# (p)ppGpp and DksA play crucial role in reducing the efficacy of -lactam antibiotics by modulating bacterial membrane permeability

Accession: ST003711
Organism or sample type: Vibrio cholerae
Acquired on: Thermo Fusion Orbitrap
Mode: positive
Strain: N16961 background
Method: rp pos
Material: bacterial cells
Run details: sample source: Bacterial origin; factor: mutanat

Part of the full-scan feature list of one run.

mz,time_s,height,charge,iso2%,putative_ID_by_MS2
404.207,559,1.1e6,-,-,C22H30NO6+
387.180,559,6.3e5,-,-,C22H27O6+
195.138,559,5.5e4,-,-,
135.081,559,4.1e4,-,-,
433.242,559,4.1e4,-,-,
223.133,559,3.6e4,-,-,
245.115,559,3.3e4,-,-,
217.120,559,3.3e4,-,-,
353.640,561,7.1e4,-,-,
150.113,561,3.2e4,-,-,
235.169,563,7.4e4,-,-,C15H23O2+
179.107,563,6.1e4,-,-,
289.141,563,3.7e4,-,-,
223.169,565,3.7e4,-,-,
376.260,566,3.1e7,1,-,C21H34N3O3+
398.242,566,1.5e7,1,2,
393.286,566,1.1e7,1,-,
290.269,566,8.6e5,-,-,C16H36NO3+
421.317,566,6.1e5,-,-,
449.349,566,4.2e5,1,-,
537.328,566,3.9e5,-,-,
460.212,566,2.8e5,1,-,
230.248,566,1.1e5,-,-,
463.328,566,9.0e4,-,-,
509.334,566,7.7e4,-,-,
456.305,566,4.7e4,-,-,
672.492,568,8.6e4,1,-,
225.196,568,4.3e4,-,-,
241.141,570,5.2e5,1,-,C11H22NaO4+
219.159,570,1.5e5,-,-,C11H23O4+
311.185,571,2.4e5,-,-,
333.167,571,2.0e5,-,-,
251.128,571,1.9e5,-,-,C14H19O4+
277.180,571,1.8e5,-,-,
273.110,571,1.7e5,-,-,C14H18NaO4+
415.317,571,4.4e4,-,-,
263.125,571,3.3e4,-,-,
317.172,573,4.0e5,1,-,
288.290,573,2.2e5,1,-,
449.149,573,1.8e5,-,-,
425.157,573,5.6e4,-,-,
371.316,573,5.6e4,1,-,
583.255,575,4.4e5,1,5,
432.203,575,1.5e5,-,-,
295.191,575,1.5e5,-,-,
605.237,575,7.9e4,1,-,
471.131,575,7.6e4,-,-,
217.122,575,4.6e4,-,-,
393.297,575,4.4e4,1,-,
304.300,577,4.0e6,1,2,C21H38N [M]+
267.157,577,5.2e4,-,-,
170.096,577,4.6e4,-,-,
249.146,577,4.3e4,-,-,
244.264,577,3.9e4,-,-,
201.125,577,3.4e4,-,-,
271.130,577,3.3e4,-,-,
201.127,579,3.2e4,-,-,
432.238,580,1.0e6,1,-,
437.194,580,9.5e5,-,-,
415.212,580,5.9e5,-,-,
249.185,580,2.5e5,-,-,C16H25O2+
181.159,580,8.0e4,-,-,
149.096,580,5.2e4,-,-,
203.141,580,3.5e4,-,-,
150.113,582,3.6e4,-,-,
239.162,584,2.5e5,1,-,
233.154,584,9.7e4,-,-,
765.466,584,4.2e4,1,-,
369.311,586,3.9e5,-,-,C21H41N2O3+
272.258,586,1.7e5,-,-,
293.175,586,1.6e5,-,-,C17H25O4+
315.157,586,1.3e5,-,-,
228.196,588,1.0e5,-,-,C13H26NO2+
296.220,588,7.0e4,-,-,
256.300,588,6.5e4,-,-,
237.146,588,5.3e4,-,-,
286.274,588,5.0e4,-,-,
625.320,588,3.5e4,-,-,
414.236,589,3.2e5,-,-,
392.254,589,3.0e5,-,-,C21H34N3O4+
179.143,589,1.2e5,-,-,C12H19O+
741.468,589,1.0e5,1,-,C38H71O10P [M+Na]+
760.486,589,7.4e4,1,11,
719.486,589,7.4e4,1,-,
738.504,591,7.6e5,-,-,C39H74NO8P [M+Na]+
343.296,591,7.1e5,1,-,Lauramidopropyl betaine; C19H38N2O3 [M+H]+
79.021,591,1.3e5,-,-,
740.512,591,5.7e4,-,-,
319.079,591,4.1e4,-,-,
378.240,593,9.0e4,-,-,
243.136,593,8.3e4,-,-,
101.003,593,7.2e4,-,-,
221.154,593,6.6e4,-,-,
134.081,593,5.4e4,-,-,
386.226,593,3.5e4,-,-,
441.298,593,3.1e4,-,-,
199.169,595,5.0e5,1,-,C12H23O2+
221.151,595,4.8e5,1,-,
181.159,595,1.5e5,-,-,
261.146,595,1.1e5,-,-,
